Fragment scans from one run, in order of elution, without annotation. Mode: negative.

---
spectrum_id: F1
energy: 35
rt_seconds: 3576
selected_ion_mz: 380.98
mz: [155.29,217.30,233.15,255.18,282.36,285.08,301.22,309.05,313.32,319.03,323.20,334.45,335.22,336.43,337.25,338.17,340.95,345.29,361.08,362.21,363.21,368.81]
RelativeIntensity: [30,13,19,19,13,16,40,37,47,22,16,20,41,39,21,24,24,17,100,89,97,13]

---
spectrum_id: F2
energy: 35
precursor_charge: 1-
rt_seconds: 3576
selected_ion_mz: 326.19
mz: [170.00,183.09,184.01,184.96,196.92,198.02,199.16,239.04,253.36,261.21,261.95,280.05,281.84,282.71,295.17,296.25,297.92,306.02,307.26,308.20,309.16,326.29]
RelativeIntensity: [2,100,40,15,4,18,7,4,4,6,4,11,3,9,2,3,2,3,14,4,6,27]

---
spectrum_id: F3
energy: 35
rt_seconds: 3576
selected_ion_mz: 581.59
mz: [280.83,331.05,359.03,381.17,389.54,414.25,467.01,479.03,489.63,503.26,508.17,534.75,535.47,536.23,537.58,540.09,543.91,544.95,545.72,547.13,562.62,563.34]
RelativeIntensity: [24,49,24,57,27,19,20,19,35,29,27,21,93,42,100,56,63,69,50,55,55,52]

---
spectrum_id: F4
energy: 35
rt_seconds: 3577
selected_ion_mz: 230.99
mz: [89.16,106.98,125.07,136.77,143.01,169.29,171.26,184.06,184.81,185.44,187.01,190.94,211.73,213.04,216.16]
RelativeIntensity: [5,8,9,4,8,8,8,21,35,8,32,8,12,100,6]

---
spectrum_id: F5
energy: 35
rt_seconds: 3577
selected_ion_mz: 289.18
mz: [271.27,273.33]
RelativeIntensity: [100,2]

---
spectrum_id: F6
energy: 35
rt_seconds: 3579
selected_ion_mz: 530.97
mz: [169.23,183.31,225.21,233.00,274.86,291.01,331.26,379.01,435.53,446.75,463.12,467.48,471.62,475.56,483.24,485.13,486.13,487.25,490.93,496.79,512.32,513.33]
RelativeIntensity: [18,13,15,19,12,13,18,18,19,35,47,12,50,18,19,37,12,100,17,15,40,28]

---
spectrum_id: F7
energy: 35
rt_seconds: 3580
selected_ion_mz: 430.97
mz: [168.86,229.43,231.12,235.08,281.12,303.37,315.22,330.19,357.53,360.05,361.93,365.13,371.39,384.34,385.19,386.26,387.16,394.22,395.17,412.32,413.24,415.40]
RelativeIntensity: [17,11,21,25,20,16,13,16,24,20,12,14,14,19,100,25,55,40,23,66,56,16]

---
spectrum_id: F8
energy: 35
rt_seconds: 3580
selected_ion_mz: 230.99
mz: [73.00,86.83,89.14,92.95,107.12,111.16,120.14,138.99,143.08,145.91,160.28,168.05,169.15,173.19,175.25,181.09,184.89,187.15,211.01,213.09,214.20,215.39]
RelativeIntensity: [5,5,6,8,4,6,12,7,22,5,5,8,7,5,4,4,17,18,12,100,6,9]

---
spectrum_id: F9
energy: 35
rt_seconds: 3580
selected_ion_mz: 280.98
mz: [123.93,137.03,172.98,179.26,191.59,192.93,213.04,217.34,218.99,225.10,234.95,237.05,237.69,239.45,240.11,251.30,252.30,253.13,261.06,263.15,265.13,281.06]
RelativeIntensity: [2,6,2,4,6,6,9,6,8,4,12,77,2,3,8,5,9,9,8,90,100,3]

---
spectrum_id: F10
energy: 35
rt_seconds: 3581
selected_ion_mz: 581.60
mz: [328.98,361.35,375.57,381.33,441.43,467.46,491.17,499.93,513.47,514.97,519.43,521.38,531.82,534.96,537.44,538.34,542.67,546.34,558.44,561.01,563.04,564.14]
RelativeIntensity: [18,36,16,49,19,38,18,63,17,44,15,17,20,39,33,39,19,19,42,29,100,41]

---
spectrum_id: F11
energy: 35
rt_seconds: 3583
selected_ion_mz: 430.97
mz: [169.08,217.39,227.11,243.02,269.11,275.98,280.96,285.40,318.94,325.23,326.31,329.00,370.08,371.11,385.30,387.37,392.23,395.14,403.49,412.40,413.29,415.13]
RelativeIntensity: [42,12,9,17,7,9,48,7,7,9,9,12,10,13,64,46,19,10,7,16,100,21]

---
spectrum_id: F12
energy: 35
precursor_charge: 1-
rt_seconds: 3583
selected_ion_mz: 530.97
mz: [240.73,281.12,295.11,318.54,331.05,359.28,381.31,385.11,420.34,433.97,447.12,451.00,451.69,462.25,463.10,471.17,484.21,485.08,487.31,490.92,512.28,513.04]
RelativeIntensity: [21,100,11,13,58,31,27,13,11,18,32,15,13,27,30,53,13,66,41,16,66,38]

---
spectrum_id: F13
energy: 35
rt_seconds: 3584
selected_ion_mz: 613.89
mz: [241.14,301.22,371.05,471.11,481.32,483.24,484.26,504.42,523.49,546.20,549.22,551.51,555.12,567.34,567.96,569.93,577.78,581.43,593.51,598.19,600.17,604.17]
RelativeIntensity: [28,30,100,37,25,54,91,39,40,32,42,33,34,69,52,49,52,35,56,58,33,44]

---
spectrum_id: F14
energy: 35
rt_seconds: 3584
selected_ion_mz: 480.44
mz: [255.06,281.04,331.06,334.03,372.38,384.21,392.78,394.16,395.73,406.84,407.88,409.17,411.71,413.26,420.33,434.05,437.22,444.09,450.03,461.96,463.09,464.82]
RelativeIntensity: [10,13,38,6,5,10,7,5,5,11,5,5,39,11,9,40,13,8,11,100,20,17]

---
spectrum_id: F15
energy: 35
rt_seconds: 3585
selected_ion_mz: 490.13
mz: [271.26,279.00,339.62,343.48,413.18,444.09,445.58,451.62,452.34,454.16,461.30,469.70,471.56,472.75]
RelativeIntensity: [3,4,4,2,2,7,3,4,5,100,4,8,15,2]

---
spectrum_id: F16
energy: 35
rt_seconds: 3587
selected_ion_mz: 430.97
mz: [159.21,169.07,231.00,281.25,282.96,285.23,287.34,306.91,310.92,353.53,358.19,366.08,384.59,385.28,387.08,393.25,394.23,403.27,411.16,412.32,413.36,415.02]
RelativeIntensity: [19,20,26,49,15,22,30,19,19,24,21,19,100,39,63,19,16,19,57,25,99,24]

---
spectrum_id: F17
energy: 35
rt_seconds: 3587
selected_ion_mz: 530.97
mz: [169.12,219.09,269.01,280.93,331.03,382.02,432.83,436.98,442.18,462.68,468.65,469.42,473.35,481.35,484.62,485.29,486.95,494.46,510.88,512.74,513.37,531.05]
RelativeIntensity: [46,34,28,100,68,17,41,33,21,17,26,22,29,16,88,70,26,59,16,18,28,22]

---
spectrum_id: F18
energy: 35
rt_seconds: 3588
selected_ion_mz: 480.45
mz: [156.01,169.07,219.08,231.06,280.99,331.35,343.23,352.82,372.87,401.49,412.33,419.50,423.24,430.22,433.53,434.65,435.28,436.12,443.94,461.79,463.06,480.25]
RelativeIntensity: [9,7,8,12,100,7,7,15,8,8,13,12,8,21,22,11,10,24,74,26,21,7]

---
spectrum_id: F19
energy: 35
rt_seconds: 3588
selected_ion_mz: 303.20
mz: [241.20,267.34,285.26]
RelativeIntensity: [3,4,100]

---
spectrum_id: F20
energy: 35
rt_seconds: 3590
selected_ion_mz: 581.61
mz: [281.02,311.58,359.36,375.34,437.36,450.16,481.31,499.46,510.19,512.83,521.70,529.05,530.29,535.14,537.47,542.09,557.75,558.47,560.85,563.81,564.50,565.95]
RelativeIntensity: [38,50,50,39,68,27,87,37,39,64,83,23,54,100,69,47,35,42,50,69,65,25]

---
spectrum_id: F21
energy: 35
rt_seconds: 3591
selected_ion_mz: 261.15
mz: [217.11,243.14]
RelativeIntensity: [3,100]

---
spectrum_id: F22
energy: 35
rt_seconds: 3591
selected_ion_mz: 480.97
mz: [153.23,169.01,212.72,223.27,230.97,280.76,313.02,331.00,341.38,361.45,373.44,407.23,409.42,417.15,434.73,435.37,436.17,437.07,438.33,447.43,463.16,470.21]
RelativeIntensity: [11,16,12,10,13,32,32,21,10,12,12,10,31,42,23,100,27,24,14,24,88,10]

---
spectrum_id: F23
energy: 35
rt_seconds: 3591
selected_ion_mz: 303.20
mz: [243.18,267.23,285.26,287.31]
RelativeIntensity: [2,4,100,4]

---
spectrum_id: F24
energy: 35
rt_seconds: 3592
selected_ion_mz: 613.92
mz: [199.05,384.37,411.45,429.96,509.21,527.39,537.73,546.03,551.38,554.30,556.91,564.65,567.24,568.29,569.36,570.61,573.94,577.61,580.68,593.28,595.43,599.05]
RelativeIntensity: [40,23,13,21,38,36,45,23,68,49,15,31,100,52,26,16,24,30,15,45,40,18]

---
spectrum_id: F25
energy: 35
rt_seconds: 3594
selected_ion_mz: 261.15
mz: [243.18]
RelativeIntensity: [100]

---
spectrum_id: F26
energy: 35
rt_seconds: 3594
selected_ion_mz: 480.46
mz: [168.87,182.90,280.95,292.45,330.96,335.49,344.23,378.91,383.89,385.40,391.72,434.15,435.45,437.29,441.06,443.18,444.20,460.01,461.61,462.25,462.97,465.10]
RelativeIntensity: [30,23,41,21,60,18,22,28,21,20,31,100,22,48,19,36,73,20,41,49,68,40]

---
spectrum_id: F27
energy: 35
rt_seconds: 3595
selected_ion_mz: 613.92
mz: [237.10,243.02,260.90,342.94,347.18,427.05,478.26,496.43,502.28,511.16,518.48,519.73,550.53,551.19,556.00,560.61,563.42,567.47,569.69,578.26,579.61,581.95]
RelativeIntensity: [46,26,22,34,20,46,18,20,21,15,28,45,13,20,20,53,18,71,68,100,13,39]

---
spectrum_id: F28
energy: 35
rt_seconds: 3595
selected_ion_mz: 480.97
mz: [169.09,244.81,249.35,260.75,281.06,282.05,293.36,319.23,321.41,325.27,330.98,350.99,359.26,413.21,417.08,434.20,435.25,436.29,437.16,461.16,463.04,481.01]
RelativeIntensity: [73,27,9,11,82,11,19,21,24,13,47,11,12,15,9,19,9,25,25,15,100,28]

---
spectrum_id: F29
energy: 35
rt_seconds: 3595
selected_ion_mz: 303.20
mz: [241.19,243.09,285.20,287.20]
RelativeIntensity: [3,2,100,2]

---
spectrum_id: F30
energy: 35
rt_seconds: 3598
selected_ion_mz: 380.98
mz: [152.97,180.96,210.92,218.11,286.23,293.26,306.15,312.17,313.09,318.30,319.47,321.05,322.22,324.73,336.22,337.11,337.73,339.16,345.28,361.11,362.36,363.20]
RelativeIntensity: [10,9,6,8,10,8,11,11,7,10,7,31,12,11,25,41,9,12,37,35,100,83]

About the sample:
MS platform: LTQ-FT (Thermo Fisher Scientific)
Sample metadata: blank injection
Data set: LC-MS analysis of parsley
